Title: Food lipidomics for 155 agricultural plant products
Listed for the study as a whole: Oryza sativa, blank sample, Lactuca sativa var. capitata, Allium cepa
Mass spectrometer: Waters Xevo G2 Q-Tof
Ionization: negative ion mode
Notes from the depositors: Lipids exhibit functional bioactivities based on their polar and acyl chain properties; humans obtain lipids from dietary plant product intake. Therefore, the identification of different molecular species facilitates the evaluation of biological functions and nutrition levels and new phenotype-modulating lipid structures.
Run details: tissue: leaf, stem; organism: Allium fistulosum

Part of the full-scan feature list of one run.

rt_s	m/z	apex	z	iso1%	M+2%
387	1226.8676	1.8e2	-	-	-
387	691.4369	4.4e2	-	-	-
387	697.4778	3.6e2	-	-	-
387	643.5279	3.5e2	-	-	-
387	871.6277	2.2e2	-	-	-
388	873.6742	4.2e2	-	-	-
388	106.0405	2.7e2	-	-	-
388	939.5299	2.5e2	-	-	-
388	320.7147	4.3e2	-	-	-
388	123.0560	2.9e2	-	-	-
388	159.9760	2.8e2	-	-	-
388	137.0054	2.4e2	-	-	-
388	144.8817	4.1e2	-	-	-
388	914.6817	3.2e2	-	-	-
388	938.5171	2.0e2	-	-	-
389	762.5953	3.0e2	-	-	-
390	608.4906	7.5e2	-	-	-
390	322.7188	4.2e2	-	-	-
390	676.5194	3.9e2	-	-	-
390	1006.7871	3.7e2	-	-	-
390	200.8607	3.0e2	-	-	-
391	672.4719	4.4e2	-	-	-
391	774.4997	3.3e2	-	-	-
391	134.8938	2.9e2	-	-	-
391	1032.7938	2.8e2	-	-	-
391	160.8417	2.3e2	-	-	-
391	182.8370	2.2e2	-	-	-
391	952.6374	2.2e2	-	-	-
391	773.5107	4.6e2	-	-	-
391	101.9328	2.3e2	-	-	-
392	762.6032	6.8e2	-	-	-
392	255.8214	6.4e2	-	-	-
392	764.6057	7.2e2	1	45	-
392	221.8422	4.2e2	-	-	-
392	322.7107	3.0e2	-	-	-
392	623.4813	3.0e2	-	-	-
392	257.8196	2.4e2	-	-	-
392	452.4553	1.8e2	-	-	-
393	597.5237	4.3e2	-	-	-
393	134.0361	2.6e2	-	-	-
393	137.0116	2.4e2	-	-	-
393	696.4810	2.1e2	-	-	-
393	656.4965	2.0e2	-	-	-
394	763.6017	6.0e2	-	-	-
394	938.5271	2.0e2	-	-	-
394	451.4532	6.2e2	-	-	-
394	723.4043	4.1e2	-	-	-
394	1060.7790	3.3e2	-	-	-
394	769.3543	2.7e2	-	-	-
395	671.5404	7.0e2	-	-	-
395	643.5688	3.4e2	-	-	-
396	694.6752	6.8e2	-	-	-
396	112.9994	1.9e2	-	-	-
396	937.5265	3.5e2	-	-	-
396	655.4982	2.7e2	-	-	-
397	101.9336	2.1e2	-	-	-
397	106.0406	2.4e2	-	-	-
397	779.6920	2.1e2	-	-	-
398	142.8814	4.9e2	-	-	-
398	792.6386	4.0e2	-	-	-
398	641.5310	3.6e2	-	-	-
398	643.5325	3.9e2	-	-	-
398	877.6743	2.7e2	-	-	-
398	124.0499	2.7e2	-	-	-
398	123.0566	3.7e2	-	-	-
398	793.6311	2.3e2	-	-	-
398	1086.7944	2.4e2	-	-	-
399	855.6733	6.2e2	-	-	-
399	856.5904	4.2e2	-	-	-
399	782.6868	3.1e2	-	-	-
399	159.9764	2.7e2	-	-	-
399	871.6274	2.4e2	-	-	-
399	888.6900	8.1e2	-	-	-
399	1445.9566	2.3e2	-	-	-
399	939.5299	1.9e2	-	-	-
399	144.8818	4.4e2	-	-	-
399	895.6594	1.9e2	-	-	-
399	221.8402	3.6e2	-	-	-
399	731.6409	3.6e2	-	-	-
399	697.4764	3.5e2	-	-	-
399	102.9313	3.0e2	-	-	-
400	631.5494	2.2e2	-	-	-
400	888.6989	6.1e2	-	-	-
400	757.6553	4.2e2	-	-	-
400	672.4623	3.9e2	-	-	-
400	1443.9246	2.4e2	-	-	-
400	952.5074	2.6e2	-	-	-
401	914.7070	4.4e2	-	-	-
401	913.7165	4.4e2	-	-	-
401	702.5276	2.5e2	-	-	-
401	169.8770	2.5e2	-	-	-
401	765.6136	2.1e2	-	-	-
401	827.6988	5.3e2	-	-	-
401	322.7191	4.1e2	-	-	-
401	199.8056	5.1e2	-	-	-
401	939.5086	3.4e2	-	-	-
402	937.5290	5.3e2	-	-	-
402	691.4367	2.5e2	-	-	-
402	1086.8087	2.4e2	-	-	-
402	938.5092	4.5e2	-	-	-
402	134.0365	4.2e2	-	-	-
402	136.0506	2.6e2	-	-	-
402	673.4706	2.1e2	-	-	-
402	696.4619	2.5e2	-	-	-
402	871.6312	2.6e2	-	-	-
402	747.4875	1.9e2	-	-	-
403	764.6053	2.3e2	-	-	-
403	849.6136	4.3e2	-	-	-
403	127.0485	3.0e2	-	-	-
404	631.5222	5.3e2	-	-	-
404	199.8028	8.0e2	-	-	-
404	195.8145	5.6e2	-	-	-
404	123.0542	4.4e2	-	-	-
404	848.6112	5.1e2	-	-	-
404	223.8401	1.8e2	-	-	-
405	802.5530	2.7e2	-	-	-
405	130.0395	2.5e2	-	-	-
405	1085.7931	2.4e2	-	-	-
405	657.5371	5.3e2	-	-	-
405	1443.9331	4.9e2	-	-	-
405	623.5030	2.7e2	-	-	-
405	1035.8202	3.3e2	-	-	-
406	257.8221	6.4e2	-	-	-
406	199.8054	4.5e2	-	-	-
406	904.6954	2.2e2	-	-	-
406	1076.7662	1.9e2	-	-	-
406	115.9239	1.9e2	-	-	-
406	696.4764	3.2e2	-	-	-
406	848.5946	2.6e2	-	-	-
406	696.4604	4.4e2	-	-	-
406	585.5331	3.7e2	-	-	-
406	951.5053	3.4e2	-	-	-
407	861.6741	7.9e2	1	57	42
407	587.5135	4.4e2	-	-	-
407	541.4681	3.5e2	-	-	-
407	101.9327	2.9e2	-	-	-
407	828.5648	2.5e2	-	-	-
407	322.7100	2.5e2	-	-	-
407	938.5321	7.3e2	-	-	-
407	869.5523	7.0e2	-	-	-
407	1034.8114	4.5e2	-	-	-
407	628.5470	3.1e2	-	-	-
407	134.8941	2.3e2	-	-	-
407	1227.8828	1.9e2	-	-	-
407	148.0530	1.9e2	-	-	-
407	187.9427	5.3e2	-	-	-
407	602.5288	5.2e2	-	-	-
407	627.5369	3.9e2	-	-	-
407	722.4788	3.8e2	-	-	-
407	245.9469	2.6e2	-	-	-
407	1036.8296	2.4e2	-	-	-
407	1227.8585	2.3e2	-	-	-
407	506.5031	6.8e2	-	-	-
407	150.0672	3.8e2	-	-	-
407	692.4313	3.4e2	-	-	-
407	649.5139	3.2e2	-	-	-
407	856.6750	3.2e2	-	-	-
407	259.8192	3.1e2	-	-	-
407	856.6110	2.6e2	-	-	-
407	146.9681	2.6e2	-	-	-
408	697.4834	7.2e2	-	-	-
408	939.5243	4.8e2	-	-	-
408	162.8389	4.6e2	-	-	-
408	913.6979	4.4e2	-	-	-
408	157.9314	3.0e2	-	-	-
408	864.6700	2.9e2	-	-	-
408	174.9569	2.7e2	-	-	-
408	889.7020	2.5e2	-	-	-
408	855.6991	2.4e2	-	-	-
408	694.4541	4.4e2	-	-	-
408	657.5525	3.4e2	-	-	-
408	121.0320	2.8e2	-	-	-
408	873.5953	2.3e2	-	-	-
408	1444.9430	2.1e2	-	-	-
408	673.4832	4.4e2	-	-	-
408	699.4906	3.8e2	-	-	-
408	124.0506	3.1e2	-	-	-
408	888.7084	2.5e2	-	-	-
408	664.5105	2.5e2	-	-	-
408	858.4676	2.2e2	-	-	-
408	857.6854	3.4e2	-	-	-
408	194.9059	2.3e2	-	-	-
408	721.4766	1.9e2	-	-	-
409	938.5457	7.7e2	-	-	-
409	199.8097	3.8e2	-	-	-
409	139.0072	3.1e2	-	-	-
409	860.4681	2.1e2	-	-	-
409	698.4772	1.8e2	-	-	-
409	1443.9330	1.8e2	-	-	-
409	952.5169	4.9e2	1	76	-
409	134.0347	2.6e2	-	-	-
409	136.0526	2.3e2	-	-	-
409	802.5504	1.9e2	-	-	-
409	505.4991	7.2e2	1	32	-
409	1446.9308	7.0e2	-	-	-
409	722.9715	6.6e2	-	-	-
409	826.7051	5.4e2	-	-	-
409	870.5702	2.6e2	-	-	-
409	602.5287	6.4e2	-	-	-
409	144.8806	6.2e2	-	-	-
410	696.4666	4.9e2	-	-	-
410	692.4456	2.6e2	-	-	-
410	1448.9542	2.2e2	-	-	-
410	640.3288	7.3e2	-	-	-
410	146.8778	4.3e2	-	-	-
410	673.4736	2.3e2	-	-	-
410	644.3140	2.2e2	-	-	-
410	670.4570	6.2e2	-	-	-
410	642.3239	5.8e2	-	-	-
410	322.7176	4.2e2	-	-	-
410	587.5190	3.0e2	-	-	-
410	856.6008	2.6e2	-	-	-
410	1051.7543	2.2e2	-	-	-
410	1445.9511	5.7e2	-	-	-
410	137.0119	2.8e2	-	-	-
410	665.5508	2.8e2	-	-	-
411	1062.7856	6.2e2	-	-	-
411	559.4421	5.3e2	-	-	-
411	481.4944	2.9e2	-	-	-
411	142.8811	2.8e2	-	-	-
411	182.8339	2.5e2	-	-	-
411	826.5768	2.4e2	-	-	-
411	136.0473	1.9e2	-	-	-
412	159.9781	3.1e2	-	-	-
412	160.8401	2.2e2	-	-	-
412	871.6237	2.6e2	-	-	-
412	124.0494	1.8e2	-	-	-
412	1446.9543	7.8e2	-	-	-
412	809.6068	3.2e2	-	-	-
412	684.5938	2.3e2	-	-	-
412	694.4534	1.9e2	-	-	-
413	123.0529	2.7e2	-	-	-
413	763.6015	6.3e2	-	-	-
413	1060.8280	6.3e2	-	-	-
413	587.4990	2.5e2	-	-	-
414	1037.8218	4.6e2	-	-	-
414	1447.9694	2.6e2	-	-	-
414	101.9349	1.8e2	-	-	-
414	1038.8092	1.8e2	-	-	-
414	160.8452	3.2e2	-	-	-
414	692.4288	2.0e2	-	-	-
415	693.4599	4.0e2	-	-	-
415	123.0555	2.8e2	-	-	-
415	137.0103	2.8e2	-	-	-
415	870.6264	3.6e2	-	-	-
415	748.6197	3.6e2	-	-	-
415	672.4678	2.2e2	-	-	-
415	767.3929	3.0e2	-	-	-
415	485.2841	2.2e2	-	-	-
415	136.0518	1.8e2	-	-	-
416	174.9519	5.6e2	-	-	-
416	107.0277	2.3e2	-	-	-
416	1445.9365	6.6e2	1	142	46
416	951.5019	3.3e2	-	-	-
416	199.8026	3.8e2	-	-	-
416	157.9290	3.7e2	-	-	-
416	106.0387	3.1e2	-	-	-
416	259.8156	1.8e2	-	-	-
417	1027.7952	1.9e2	-	-	-
417	322.7118	4.9e2	-	-	-
417	1061.8340	4.5e2	-	-	-
417	1445.9582	5.5e2	-	-	-
417	625.5619	3.4e2	-	-	-
417	603.5667	3.6e2	-	-	-
417	952.5160	3.2e2	-	-	-
418	101.9335	4.6e2	-	-	-
418	938.5409	3.1e2	-	-	-
418	748.6054	2.9e2	1	59	-
418	255.8192	5.8e2	-	-	-
418	221.8447	5.5e2	-	-	-
418	697.4920	3.2e2	-	-	-
418	124.0525	3.0e2	-	-	-
418	603.5568	2.7e2	-	-	-
419	142.8829	5.7e2	-	-	-
419	673.4745	4.0e2	-	-	-
419	1447.9777	3.9e2	1	64	-
419	694.4622	3.0e2	-	-	-
419	1447.9462	7.8e2	1	32	-
419	801.5363	6.2e2	1	54	-
419	704.5517	3.4e2	1	65	-
419	231.9326	2.6e2	-	-	-
419	1037.8174	2.3e2	1	89	-
419	671.5640	6.9e2	-	-	-
419	187.9375	4.0e2	-	-	-
419	871.6281	2.6e2	-	-	-
420	320.7194	3.0e2	-	-	-
420	679.5358	2.1e2	-	-	-
420	195.8084	7.5e2	-	-	-
421	635.5231	5.5e2	-	-	-
422	195.8116	6.9e2	-	-	-
422	1445.9406	6.5e2	-	-	-
422	793.6206	3.0e2	-	-	-
422	106.0411	3.0e2	-	-	-
422	107.0232	1.8e2	-	-	-
422	691.4394	6.3e2	-	-	-
422	794.6148	3.0e2	-	-	-
422	219.8446	7.5e2	-	-	-
422	697.4830	3.6e2	-	-	-
422	257.8177	3.0e2	-	-	-
423	322.7161	3.2e2	-	-	-
423	794.6318	2.4e2	-	-	-
423	187.9417	2.0e2	-	-	-
423	695.4706	6.5e2	-	-	-
423	670.4674	4.8e2	-	-	-
423	698.4844	3.1e2	-	-	-
424	199.8050	6.1e2	-	-	-
424	219.8477	4.4e2	-	-	-
424	480.4819	3.5e2	-	-	-
424	671.5910	2.8e2	-	-	-
424	915.7353	2.8e2	-	-	-
425	1037.7865	3.8e2	1	67	-
425	127.0533	2.3e2	-	-	-
425	150.0684	2.2e2	-	-	-
425	130.0405	2.1e2	-	-	-
425	1445.9630	4.3e2	-	-	-
425	1451.0103	3.3e2	-	-	-
425	694.4592	2.9e2	-	-	-
425	870.6295	2.8e2	-	-	-
425	692.4308	2.7e2	-	-	-
425	142.8792	2.0e2	-	-	-
425	695.4565	6.2e2	-	-	-
425	855.7327	3.6e2	-	-	-
425	1469.9493	2.3e2	-	-	-
425	134.8948	2.3e2	-	-	-
426	693.4557	6.2e2	-	-	-
426	1028.7707	3.0e2	-	-	-
426	137.0082	2.4e2	-	-	-
426	115.9196	2.4e2	-	-	-
426	107.0269	2.2e2	-	-	-
426	134.0302	2.1e2	-	-	-
426	493.5043	2.0e2	-	-	-
426	1075.8532	2.8e2	-	-	-
426	732.4405	2.6e2	-	-	-
426	641.5589	7.0e2	-	-	-
426	937.5496	3.4e2	-	-	-
426	320.7113	3.2e2	-	-	-
426	1446.9494	4.3e2	-	-	-
427	322.7155	2.8e2	-	-	-
427	785.6046	6.2e2	1	66	44
427	794.6266	3.6e2	-	-	-
427	318.7207	3.5e2	-	-	-
427	912.4692	2.6e2	-	-	-
428	1449.9812	7.0e2	-	-	-
428	668.5666	6.6e2	-	-	-
428	1074.8519	6.3e2	-	-	-
428	672.4626	4.8e2	-	-	-
428	1470.9539	3.1e2	-	-	-
428	322.7088	4.6e2	-	-	-
428	162.8406	2.8e2	-	-	-
428	136.0532	2.7e2	-	-	-
428	788.6066	3.8e2	-	-	-
428	849.6978	1.9e2	-	-	-
428	786.5997	4.1e2	-	-	-
428	691.4372	3.6e2	-	-	-
428	106.0395	2.9e2	-	-	-
429	695.4704	5.2e2	-	-	-
429	320.7120	5.4e2	-	-	-
429	693.4459	4.7e2	-	-	-
429	221.8480	4.1e2	-	-	-
429	951.5221	2.4e2	-	-	-
430	124.0503	3.1e2	-	-	-
430	937.5372	2.9e2	-	-	-
430	673.4796	2.2e2	-	-	-
430	226.8938	4.8e2	-	-	-
430	134.8947	1.9e2	-	-	-
430	769.4213	1.8e2	-	-	-
430	1063.8413	6.6e2	-	-	-
430	144.8821	4.6e2	-	-	-
430	199.8053	3.1e2	-	-	-
431	1546.9416	4.3e2	-	-	-
431	148.0497	2.4e2	-	-	-
431	696.4658	2.8e2	-	-	-
431	187.9384	1.8e2	-	-	-
431	697.5035	3.8e2	-	-	-
431	1062.8523	6.8e2	-	-	-
431	130.0366	6.0e2	-	-	-
431	102.9322	2.7e2	-	-	-
431	820.5720	2.7e2	-	-	-
431	769.4536	2.3e2	-	-	-
432	938.5342	2.2e2	-	-	-
432	870.6305	3.6e2	-	-	-
432	1545.9286	1.8e2	-	-	-
432	819.5853	6.8e2	-	-	-
432	723.4758	3.4e2	-	-	-
432	697.4684	3.2e2	-	-	-
432	694.4593	2.5e2	-	-	-
432	672.4796	2.5e2	-	-	-
433	142.8830	4.0e2	-	-	-
433	153.8643	2.3e2	-	-	-
433	671.4608	7.3e2	-	-	-
433	162.8397	2.7e2	-	-	-
433	123.0568	2.4e2	-	-	-
433	479.4871	3.6e2	-	-	-
433	696.4774	2.4e2	-	-	-
434	1062.8444	4.0e2	-	-	-
434	853.7321	6.6e2	1	68	-
434	199.8055	3.0e2	-	-	-
434	1470.9521	2.5e2	-	-	-
435	106.0393	3.0e2	-	-	-
435	695.4638	6.0e2	-	-	-
